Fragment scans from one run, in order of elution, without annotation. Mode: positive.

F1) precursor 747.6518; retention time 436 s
124.9998,0.05 / 184.0728,1.00 / 185.0755,0.37 / 509.3773,0.02 / 745.2212,0.12.

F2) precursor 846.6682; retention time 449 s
184.0727,0.11 / 661.6112,0.50 / 788.6147,1.00.

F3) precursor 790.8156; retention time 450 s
124.9989,0.06 / 184.0722,1.00 / 185.0750,0.54 / 186.0766,0.28 / 252.2673,0.03 / 262.2523,0.12 / 264.2680,0.33 / 282.2783,0.03 / 598.5907,0.03 / 605.5497,0.12 / 610.5914,0.30 / 612.6074,0.08 / 628.6032,0.14 / 788.1054,0.16.

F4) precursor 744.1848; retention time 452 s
184.0729,0.38 / 339.2819,0.12 / 339.3047,0.06 / 340.2747,0.06 / 340.2940,0.17 / 353.3092,0.09 / 354.3075,0.07 / 404.2886,0.04 / 405.2881,0.12 / 406.2927,0.04 / 462.2941,0.07 / 564.5453,0.05 / 602.5549,0.14 / 603.5338,1.00 / 603.5801,0.08 / 604.5292,0.05 / 628.5420,0.10.

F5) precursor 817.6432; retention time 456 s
184.0724,0.08 / 185.0759,0.03 / 186.0776,0.02 / 602.5810,0.02 / 620.5996,0.28 / 632.5712,0.03 / 638.6082,0.66 / 782.6553,0.03 / 800.6620,0.64 / 817.6510,1.00.

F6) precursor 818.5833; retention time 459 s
184.0728,0.20 / 186.0776,0.03 / 603.5914,0.04 / 620.5922,0.03 / 621.6010,0.24 / 633.5804,1.00 / 638.6100,0.11 / 639.6103,0.44 / 656.6224,0.04 / 677.5717,0.03 / 760.5851,0.97 / 762.5886,0.04 / 775.5025,0.03 / 783.6248,0.02 / 783.6611,0.08 / 801.6704,0.53.

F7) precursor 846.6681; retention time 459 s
184.0731,0.09 / 661.6133,0.74 / 788.6178,1.00.

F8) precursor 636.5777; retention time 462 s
263.2362,0.03 / 337.2748,0.60 / 339.2898,0.63 / 601.5197,1.00 / 619.5286,0.31.

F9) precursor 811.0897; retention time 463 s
184.0714,0.05 / 264.2682,0.03 / 266.2832,0.02 / 284.2944,0.05 / 612.6081,0.04 / 630.6179,0.79 / 631.6216,0.06 / 648.6293,1.00 / 649.6275,0.13 / 792.6692,0.08.

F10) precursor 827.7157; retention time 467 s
264.2675,0.10 / 265.2706,0.06 / 617.6045,0.08 / 628.6008,0.07 / 629.6044,0.35 / 631.6185,0.05 / 646.6119,0.09 / 647.6154,0.46 / 665.6255,0.06 / 809.6672,1.00.

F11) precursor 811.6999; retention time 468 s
184.0733,0.14 / 264.2684,0.13 / 265.2711,0.09 / 613.6086,0.12 / 630.6182,0.08 / 631.6216,0.47 / 648.6296,0.03 / 649.6324,0.19 / 793.6777,1.00.

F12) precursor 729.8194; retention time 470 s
294.3173,0.04 / 307.2989,0.05 / 339.2895,1.00 / 340.2938,0.04 / 390.2755,0.02 / 391.2827,0.02 / 392.2930,0.56 / 462.2991,0.07 / 589.5541,0.34 / 712.5605,0.05.

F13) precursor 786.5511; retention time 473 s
184.0730,0.03 / 264.2686,0.10 / 265.2722,0.11 / 266.2754,0.03 / 587.5942,0.03 / 588.5976,0.09 / 604.6034,0.05 / 605.6047,0.11 / 606.6096,0.31 / 624.6218,0.05 / 767.6605,0.05 / 768.6627,1.00.

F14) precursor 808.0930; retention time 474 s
250.2508,0.03 / 262.2520,0.32 / 264.2632,0.02 / 280.2596,0.02 / 280.2746,0.02 / 384.3898,0.03 / 392.2906,0.09 / 393.2948,0.11 / 415.3208,0.18 / 416.3245,0.25 / 417.3340,0.03 / 447.3401,0.02 / 539.3300,0.03 / 616.6023,0.13 / 628.6019,1.00 / 630.6187,0.12 / 646.6112,0.34 / 665.5839,0.02 / 666.5889,0.12 / 667.6060,0.03 / 789.5753,0.02 / 790.6527,0.05 / 806.0921,0.04.

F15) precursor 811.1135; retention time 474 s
252.2685,0.05 / 264.2680,0.37 / 265.2714,0.04 / 282.2790,0.07 / 600.6078,0.05 / 612.6075,0.31 / 613.6119,0.06 / 614.6236,0.06 / 630.6177,0.80 / 631.6241,0.18 / 648.6293,0.12 / 649.6327,0.03 / 792.6700,1.00 / 793.6735,0.41.

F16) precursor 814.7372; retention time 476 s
86.0975,0.03 / 124.9998,0.07 / 184.0725,1.00 / 184.9618,0.02 / 185.0750,0.42 / 264.2679,0.02 / 265.2716,0.02 / 616.6064,0.03 / 632.6241,0.03 / 634.6241,0.06 / 652.6310,0.02 / 796.6789,0.49 / 812.0902,0.15.

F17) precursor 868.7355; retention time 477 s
59.0627,0.03 / 184.0722,0.01 / 264.2685,0.03 / 612.6051,0.03 / 630.6186,0.14 / 648.6290,0.02 / 792.6719,0.31 / 810.6802,0.10 / 865.9608,0.01 / 868.7330,1.00.

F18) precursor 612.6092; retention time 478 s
264.2685,0.16 / 313.2742,0.54 / 339.2897,0.58 / 577.5199,1.00 / 595.5311,0.10.

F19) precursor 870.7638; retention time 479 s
59.0631,0.11 / 184.0730,0.11 / 264.2715,0.06 / 614.5955,0.05 / 614.6252,0.04 / 630.6141,0.05 / 631.6205,0.13 / 632.6240,0.29 / 650.6441,0.15 / 685.6098,0.84 / 793.6769,0.21 / 794.6789,1.00 / 810.6505,0.05 / 811.6843,0.04 / 812.6860,0.35 / 832.6655,0.05 / 835.6725,0.04.

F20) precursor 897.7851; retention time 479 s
184.0742,0.11 / 219.1719,0.02 / 264.2724,0.02 / 618.5146,0.02 / 630.6183,0.15 / 711.6085,0.02 / 712.6342,0.35 / 792.6726,0.33 / 796.6516,0.02 / 810.6551,0.08 / 810.6884,0.17 / 839.7067,0.84 / 880.7092,0.03 / 897.7775,1.00.

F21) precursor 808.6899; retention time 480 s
184.0733,0.05 / 245.2265,0.08 / 262.2530,0.30 / 264.2694,0.08 / 384.3846,0.09 / 390.2780,0.31 / 392.2925,0.06 / 416.3268,0.05 / 417.3338,0.13 / 419.3520,0.72 / 542.3635,0.05 / 616.6025,0.08 / 628.6036,1.00 / 630.6183,0.15 / 646.6109,0.84 / 667.5977,0.81 / 790.6547,0.31 / 806.0710,0.05.

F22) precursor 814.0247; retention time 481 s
86.0974,0.03 / 124.9996,0.07 / 184.0727,1.00 / 632.6308,0.03 / 633.6365,0.14 / 634.6119,0.03 / 650.6451,0.03 / 651.6481,0.19 / 795.6774,0.27 / 796.6670,0.08 / 811.0874,0.08.

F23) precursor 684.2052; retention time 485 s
73.0505,0.02 / 147.0675,0.01 / 207.0325,0.03 / 221.0837,0.04 / 266.9978,0.01 / 281.0520,0.03 / 295.1034,0.02 / 324.9828,0.01 / 339.0330,0.01 / 341.0165,0.13 / 355.0707,0.08 / 400.9722,0.01 / 400.9995,0.01 / 429.0867,0.21 / 475.0004,0.01 / 489.0688,0.01 / 563.0647,0.01 / 684.1981,1.00.

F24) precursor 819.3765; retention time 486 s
184.0725,1.00 / 185.0757,0.36 / 186.0770,0.22 / 634.5815,0.05 / 761.5846,0.06.

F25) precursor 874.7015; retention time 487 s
184.0727,0.09 / 689.6448,0.59 / 816.6503,1.00.

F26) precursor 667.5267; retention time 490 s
264.2703,0.02 / 265.2675,0.02 / 282.2820,0.02 / 307.2992,0.01 / 619.6202,0.03 / 631.6253,0.06 / 647.5712,0.01 / 648.6271,0.01 / 649.6306,0.47 / 667.5190,1.00.

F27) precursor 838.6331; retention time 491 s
146.9812,0.01 / 633.5846,0.02 / 655.5626,0.08 / 658.6485,0.06 / 676.6577,0.10 / 778.6133,0.01 / 779.5688,0.15 / 820.6974,0.01 / 835.9481,0.01 / 838.6382,1.00.

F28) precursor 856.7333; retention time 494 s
184.0737,0.01 / 264.2680,0.02 / 311.2583,0.02 / 339.2899,0.03 / 395.3530,0.04 / 423.3805,0.02 / 618.6161,0.03 / 646.6417,0.02 / 657.6365,0.03 / 658.6364,0.13 / 659.5983,0.12 / 660.6641,0.01 / 674.6489,0.02 / 675.6485,0.05 / 676.6488,0.16 / 677.6099,0.06 / 694.6646,0.04 / 780.6682,0.08 / 798.6843,0.02 / 838.7039,0.56 / 856.7238,1.00.

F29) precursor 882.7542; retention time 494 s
59.0633,0.01 / 184.0744,0.01 / 264.2707,0.01 / 276.2635,0.01 / 626.6181,0.01 / 644.6286,0.03 / 644.6495,0.01 / 685.6054,0.01 / 697.6164,0.01 / 703.6174,0.01 / 739.6434,0.01 / 806.6891,0.12 / 822.6876,0.01 / 823.5214,0.01 / 823.5714,0.01 / 824.6796,0.03 / 824.7128,0.02 / 852.6741,0.01 / 882.7478,1.00.

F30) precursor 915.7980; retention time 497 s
88.1124,0.03 / 184.0726,0.02 / 264.2688,0.01 / 630.6149,0.02 / 630.6384,0.01 / 632.6534,0.01 / 633.6319,0.01 / 648.6338,0.05 / 650.6483,0.01 / 651.6508,0.01 / 666.6445,0.01 / 710.6022,0.01 / 732.5933,0.03 / 732.6265,0.02 / 794.6871,0.02 / 794.7393,0.01 / 795.6771,0.02 / 795.7144,0.01 / 810.6854,0.21 / 812.6770,0.01 / 812.7021,0.01 / 812.7221,0.01 / 813.6963,0.01 / 815.7154,0.01 / 828.6954,0.06 / 828.7496,0.01 / 842.6589,0.02 / 855.6211,0.01 / 856.6002,0.08 / 857.6578,0.02 / 857.6946,0.01 / 857.7225,0.01 / 898.7577,0.01 / 912.8631,0.01 / 915.7930,1.00.

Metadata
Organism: Mus musculus
This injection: treatment: control diet; material: sciatic nerve; time: 24 weeks of age; strain: C57BL/6
Dataset: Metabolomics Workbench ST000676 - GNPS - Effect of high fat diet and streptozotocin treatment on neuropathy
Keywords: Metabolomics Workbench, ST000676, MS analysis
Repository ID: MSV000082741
